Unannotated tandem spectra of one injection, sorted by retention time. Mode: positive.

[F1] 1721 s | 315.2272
VERY STRONG [60-100%]: 117.006
STRONG [25-60%]: 259.246, 297.290, 298.283
MEDIUM [5-25%]: 149.187, 175.009, 193.216, 213.114, 229.248, 255.053

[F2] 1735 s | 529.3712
VERY STRONG [60-100%]: 511.482
STRONG [25-60%]: 444.178, 471.519
MEDIUM [5-25%]: 469.451, 472.777, 486.846, 493.683, 512.514, 520.342, 521.164

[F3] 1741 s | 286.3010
VERY STRONG [60-100%]: 226.267
MEDIUM [5-25%]: 102.982, 150.107, 165.129, 201.247, 244.288, 269.285
WEAK [0-5%]: 110.049, 173.147, 227.179

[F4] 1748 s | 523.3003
VERY STRONG [60-100%]: 401.235
STRONG [25-60%]: 325.178
MEDIUM [5-25%]: 117.005, 193.052, 221.176, 297.242, 309.209, 505.473
WEAK [0-5%]: 247.129, 463.454

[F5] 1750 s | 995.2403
VERY STRONG [60-100%]: 977.845
MEDIUM [5-25%]: 342.386, 392.260, 652.427, 808.819, 853.440, 935.868, 937.063, 973.494, 978.880

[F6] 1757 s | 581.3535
VERY STRONG [60-100%]: 525.280
STRONG [25-60%]: 391.052, 521.360, 523.493, 563.571
MEDIUM [5-25%]: 240.236, 492.044, 507.467, 522.607, 562.817

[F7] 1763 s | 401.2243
VERY STRONG [60-100%]: 401.224
STRONG [25-60%]: 311.294
MEDIUM [5-25%]: 312.298, 345.162
WEAK [0-5%]: 289.099

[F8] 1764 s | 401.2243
VERY STRONG [60-100%]: 311.309, 345.176
STRONG [25-60%]: 312.312
MEDIUM [5-25%]: 193.145, 383.311
WEAK [0-5%]: 289.122, 323.308, 346.254, 365.419, 384.350

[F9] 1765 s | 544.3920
VERY STRONG [60-100%]: 526.497, 527.457
STRONG [25-60%]: 457.397, 497.507, 509.463
MEDIUM [5-25%]: 313.153, 399.245, 430.392, 484.448, 487.132

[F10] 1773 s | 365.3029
VERY STRONG [60-100%]: 347.357
STRONG [25-60%]: 109.053
MEDIUM [5-25%]: 123.060, 137.124, 179.123, 289.326, 297.260, 305.342, 307.333, 333.379

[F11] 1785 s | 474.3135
VERY STRONG [60-100%]: 362.188
STRONG [25-60%]: 195.138, 325.310, 418.253
MEDIUM [5-25%]: 306.125
WEAK [0-5%]: 109.101, 149.133, 180.000, 264.268, 323.685

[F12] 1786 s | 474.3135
VERY STRONG [60-100%]: 418.319, 457.328
STRONG [25-60%]: 325.327
MEDIUM [5-25%]: 362.347
WEAK [0-5%]: 331.136, 401.368, 417.333, 439.332, 456.101, 466.268

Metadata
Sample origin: Homo sapiens
Instrument: LTQ Orbitrap Velos
Study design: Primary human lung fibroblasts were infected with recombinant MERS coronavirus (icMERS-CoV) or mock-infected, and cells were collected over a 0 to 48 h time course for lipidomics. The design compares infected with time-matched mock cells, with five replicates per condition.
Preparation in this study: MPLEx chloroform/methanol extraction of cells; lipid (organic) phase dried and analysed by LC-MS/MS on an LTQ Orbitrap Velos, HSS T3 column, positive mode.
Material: primary lung fibroblasts
Treatment: mock infection (no virus)
Time: 48 h
Method: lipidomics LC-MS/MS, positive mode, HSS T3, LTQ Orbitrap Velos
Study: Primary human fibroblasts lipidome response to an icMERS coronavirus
